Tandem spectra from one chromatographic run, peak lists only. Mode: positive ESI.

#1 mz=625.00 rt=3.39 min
Dominant, over 50%: 328.191 349.183 377.142. Intermediate, 10 to 50%: 89.060 103.039 133.086 201.047 279.094 319.137 363.163.

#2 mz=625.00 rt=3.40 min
Dominant, over 50%: 328.191 349.184 377.143. Intermediate, 10 to 50%: 89.060 103.040 133.086 201.047 279.094 319.137 363.163.

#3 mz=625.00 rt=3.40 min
Dominant, over 50%: 328.192 349.184. Intermediate, 10 to 50%: 89.060 103.040 133.086 312.197 319.137 350.187 363.163 377.143.

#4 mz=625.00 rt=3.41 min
Dominant, over 50%: 328.191 349.183. Intermediate, 10 to 50%: 89.060 133.086 312.196 329.194 350.187 363.163 377.142. Minor, up to 10%: 177.113.

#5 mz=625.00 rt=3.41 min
Dominant, over 50%: 328.191 349.184. Intermediate, 10 to 50%: 89.060 133.086 312.196 329.194 350.187. Minor, up to 10%: 177.112 327.202 363.163.

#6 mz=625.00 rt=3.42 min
Dominant, over 50%: 312.196 328.191 349.183. Intermediate, 10 to 50%: 89.060 133.086 260.201 313.199 326.175 329.194 350.187.

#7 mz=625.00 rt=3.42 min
Dominant, over 50%: 312.196. Intermediate, 10 to 50%: 260.201 313.200 328.191 349.184. Minor, up to 10%: 89.060 133.086 201.047 279.094 326.176.

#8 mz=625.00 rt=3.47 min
Dominant, over 50%: 312.196. Intermediate, 10 to 50%: 260.201 313.201. Minor, up to 10%: 314.204.

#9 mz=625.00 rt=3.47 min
Dominant, over 50%: 312.197. Intermediate, 10 to 50%: 260.201 313.200. Minor, up to 10%: 297.174.

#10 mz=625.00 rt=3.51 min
Dominant, over 50%: 312.196. Intermediate, 10 to 50%: 267.113 313.200 326.175. Minor, up to 10%: 95.086 114.092 327.179 394.231 471.354 503.167.

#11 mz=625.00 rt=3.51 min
Dominant, over 50%: 312.196 326.175. Intermediate, 10 to 50%: 95.086 114.092 267.113 313.200 327.178 394.232 503.166. Minor, up to 10%: 371.197.

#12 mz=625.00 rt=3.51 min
Dominant, over 50%: 312.196 326.176. Intermediate, 10 to 50%: 95.086 114.092 146.061 267.113 327.179 371.197 394.231 503.167.

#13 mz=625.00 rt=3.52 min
Dominant, over 50%: 326.175. Intermediate, 10 to 50%: 146.060 267.113 312.196 327.178 371.197 394.231. Minor, up to 10%: 201.047 279.094 503.166.

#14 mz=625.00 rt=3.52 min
Dominant, over 50%: 326.175. Intermediate, 10 to 50%: 146.060 267.113 312.196 327.178 371.197 394.230. Minor, up to 10%: 114.092 121.065 201.047.

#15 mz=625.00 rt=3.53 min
Dominant, over 50%: 326.175. Intermediate, 10 to 50%: 146.060 327.179 330.207 371.198 394.231. Minor, up to 10%: 114.092 201.047 279.094 312.195.

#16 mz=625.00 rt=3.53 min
Dominant, over 50%: 326.176. Intermediate, 10 to 50%: 327.179 328.190 330.207 371.197 394.231. Minor, up to 10%: 114.092 146.061 201.048 279.094.

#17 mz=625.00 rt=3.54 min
Dominant, over 50%: 326.176. Intermediate, 10 to 50%: 327.179 328.189. Minor, up to 10%: 114.092 146.061 201.047 330.207 371.197 394.231 471.355.

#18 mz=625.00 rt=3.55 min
Dominant, over 50%: 326.175. Intermediate, 10 to 50%: 327.179 394.231. Minor, up to 10%: 114.092 146.061 279.094 312.196 328.189 371.197 471.354.

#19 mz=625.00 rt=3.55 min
Dominant, over 50%: 326.175. Intermediate, 10 to 50%: 327.178 328.189 394.231. Minor, up to 10%: 114.092 146.061 310.181 312.196 371.197 471.355.

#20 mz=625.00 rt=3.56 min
Dominant, over 50%: 326.175. Intermediate, 10 to 50%: 114.092 146.060 310.180 312.195 327.179 328.189 371.197 394.231 471.354.

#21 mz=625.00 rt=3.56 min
Dominant, over 50%: 326.176 371.197 394.231. Intermediate, 10 to 50%: 121.065 146.060 206.082 310.180 312.196 328.190 471.355.

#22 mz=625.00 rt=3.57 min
Dominant, over 50%: 121.065 146.060 310.181 312.196 326.175 328.191 371.197 394.231. Intermediate, 10 to 50%: 120.081 206.082.

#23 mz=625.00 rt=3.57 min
Dominant, over 50%: 146.060 310.181 312.196 328.191 371.197 394.230. Intermediate, 10 to 50%: 120.081 121.065 206.082 326.176.

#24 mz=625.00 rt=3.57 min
Dominant, over 50%: 310.180 312.196 371.197. Intermediate, 10 to 50%: 120.081 121.065 146.060 206.082 328.191 394.230 471.354.

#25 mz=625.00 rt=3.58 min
Dominant, over 50%: 310.180 312.196. Intermediate, 10 to 50%: 120.081 146.060 313.199 328.191 371.198 393.208 394.229 471.354.

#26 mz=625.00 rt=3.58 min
Dominant, over 50%: 312.196. Intermediate, 10 to 50%: 201.047 279.093 310.181 313.199 328.190 393.209 394.228 471.354 506.330.

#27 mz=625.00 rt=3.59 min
Dominant, over 50%: 312.196. Intermediate, 10 to 50%: 114.092 133.086 310.181 313.199 393.210 394.229 471.354 506.331. Minor, up to 10%: 311.184.

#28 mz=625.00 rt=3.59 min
Dominant, over 50%: 312.196. Intermediate, 10 to 50%: 114.092 133.086 228.160 310.180 313.200 393.209 394.229 471.354 506.331.

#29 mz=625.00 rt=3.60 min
Dominant, over 50%: 310.180 312.196. Intermediate, 10 to 50%: 114.092 133.086 311.183 313.199 393.209 394.228 471.354 506.331.

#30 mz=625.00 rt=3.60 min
Dominant, over 50%: 310.180 312.196. Intermediate, 10 to 50%: 133.086 311.183 313.199 393.210 394.227 471.354 506.331. Minor, up to 10%: 89.060.

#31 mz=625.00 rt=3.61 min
Dominant, over 50%: 310.180 312.196. Intermediate, 10 to 50%: 133.086 311.183 313.199 393.209 394.226 471.354 506.331. Minor, up to 10%: 89.060.

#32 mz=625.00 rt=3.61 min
Dominant, over 50%: 312.196. Intermediate, 10 to 50%: 89.060 133.086 310.180 313.199 393.209 394.224. Minor, up to 10%: 311.184 471.354 506.331.

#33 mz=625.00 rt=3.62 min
Dominant, over 50%: 312.196. Intermediate, 10 to 50%: 133.086 310.180 313.199 393.209 394.223. Minor, up to 10%: 89.060 195.094 471.354 506.331.

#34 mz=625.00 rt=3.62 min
Dominant, over 50%: 312.196. Intermediate, 10 to 50%: 313.200 393.209. Minor, up to 10%: 89.060 120.081 133.086 310.180 394.222 471.354 506.331.

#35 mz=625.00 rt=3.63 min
Dominant, over 50%: 312.196. Intermediate, 10 to 50%: 313.200 393.210. Minor, up to 10%: 89.060 120.081 133.086 394.224 421.169 471.354 506.332.

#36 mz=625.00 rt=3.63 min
Dominant, over 50%: 312.196. Intermediate, 10 to 50%: 313.199 393.209 394.225. Minor, up to 10%: 89.060 120.081 133.086 421.167 471.353 506.331.

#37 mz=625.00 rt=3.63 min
Dominant, over 50%: 312.196. Intermediate, 10 to 50%: 89.060 133.086 313.200 393.210 394.225 421.168. Minor, up to 10%: 363.163 371.228 506.332.

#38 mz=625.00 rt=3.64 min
Dominant, over 50%: 312.196 393.210. Intermediate, 10 to 50%: 89.060 103.040 133.086 177.112 313.200 371.228 394.222 421.168.

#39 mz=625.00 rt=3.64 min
Dominant, over 50%: 393.209. Intermediate, 10 to 50%: 89.060 133.086 177.112 312.196 371.228 394.219 421.168. Minor, up to 10%: 313.199 407.189.

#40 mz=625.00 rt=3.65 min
Dominant, over 50%: 393.209. Intermediate, 10 to 50%: 89.060 133.086 177.113 312.196 371.227 394.218 421.169. Minor, up to 10%: 271.108 471.354.

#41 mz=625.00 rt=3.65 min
Dominant, over 50%: 393.210. Intermediate, 10 to 50%: 89.060 133.086 258.186 271.108 312.196 371.227 394.217 421.169 471.354.

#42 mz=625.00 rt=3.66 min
Dominant, over 50%: 271.108 393.210. Intermediate, 10 to 50%: 89.060 133.086 201.047 221.081 258.186 312.196 394.216 471.354.

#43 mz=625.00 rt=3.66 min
Dominant, over 50%: 258.185 271.108 393.210. Intermediate, 10 to 50%: 133.086 201.047 221.081 279.093 312.196 471.353 507.161.

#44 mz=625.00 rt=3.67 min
Dominant, over 50%: 258.186 271.108. Intermediate, 10 to 50%: 201.047 221.081 279.094 310.181 312.196 393.209 507.161 583.453.

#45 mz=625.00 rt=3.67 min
Dominant, over 50%: 258.185 271.108 312.195. Intermediate, 10 to 50%: 201.048 221.081 279.093 310.180 433.259 506.331 583.454.

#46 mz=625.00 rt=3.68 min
Dominant, over 50%: 258.185 312.195. Intermediate, 10 to 50%: 201.047 221.081 271.108 279.094 310.180 433.259 506.331 583.453.

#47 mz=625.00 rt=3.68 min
Dominant, over 50%: 258.185 310.180 312.195 433.259. Intermediate, 10 to 50%: 149.023 201.047 221.081 279.093 289.162 506.331.

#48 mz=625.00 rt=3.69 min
Dominant, over 50%: 258.185 310.180. Intermediate, 10 to 50%: 201.047 221.081 279.094 289.163 311.184 312.194 433.259 506.330.

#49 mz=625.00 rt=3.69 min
Dominant, over 50%: 310.180. Intermediate, 10 to 50%: 149.023 201.047 221.081 258.185 279.093 289.163 311.183 312.194 506.330.

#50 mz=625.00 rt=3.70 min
Dominant, over 50%: 310.180. Intermediate, 10 to 50%: 221.081 258.185 311.184 506.331. Minor, up to 10%: 149.024 279.094 289.163 351.202 484.349.

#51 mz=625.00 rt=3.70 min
Dominant, over 50%: 310.180. Intermediate, 10 to 50%: 221.081 258.185 311.184 506.331. Minor, up to 10%: 210.092 259.188 289.162 351.203 484.349.

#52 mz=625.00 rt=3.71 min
Dominant, over 50%: 310.180. Intermediate, 10 to 50%: 258.185 311.184. Minor, up to 10%: 201.047 210.092 221.081 259.188 279.093 312.190 506.331.

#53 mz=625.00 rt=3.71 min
Dominant, over 50%: 310.180. Intermediate, 10 to 50%: 258.185 311.184. Minor, up to 10%: 210.092 221.081 259.189 279.094 310.359 312.189 506.331.

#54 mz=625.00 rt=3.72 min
Dominant, over 50%: 310.180. Intermediate, 10 to 50%: 258.186 311.184. Minor, up to 10%: 193.088 201.048 210.092 279.094 310.359 312.190 506.330.

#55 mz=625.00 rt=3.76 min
Dominant, over 50%: 310.180. Intermediate, 10 to 50%: 136.040 311.183 340.227. Minor, up to 10%: 80.050 154.006 201.047 210.091 279.093 384.046.

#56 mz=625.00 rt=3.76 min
Dominant, over 50%: 136.040 310.180. Intermediate, 10 to 50%: 80.050 154.005 201.047 279.094 311.183 340.227 355.202 384.046.

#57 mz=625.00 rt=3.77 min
Dominant, over 50%: 136.039 310.180 340.227. Intermediate, 10 to 50%: 80.049 154.006 201.047 279.094 328.190 355.202 384.045.

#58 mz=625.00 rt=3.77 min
Dominant, over 50%: 136.039 340.227. Intermediate, 10 to 50%: 201.047 254.118 279.093 296.165 310.180 328.191 355.202 356.218.

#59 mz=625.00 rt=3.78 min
Dominant, over 50%: 328.191 340.227. Intermediate, 10 to 50%: 136.039 201.047 254.118 279.094 296.164 341.230 355.202 382.178.

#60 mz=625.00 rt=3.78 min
Dominant, over 50%: 328.190 340.227. Intermediate, 10 to 50%: 136.040 201.047 254.118 279.094 285.172 296.164 341.230 382.177.

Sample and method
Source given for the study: cover crops
Material: root exudate
Setting: hydroponic
Method: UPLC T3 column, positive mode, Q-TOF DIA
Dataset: CoverCrop RootExudates LCMS/MS DIA
MassIVE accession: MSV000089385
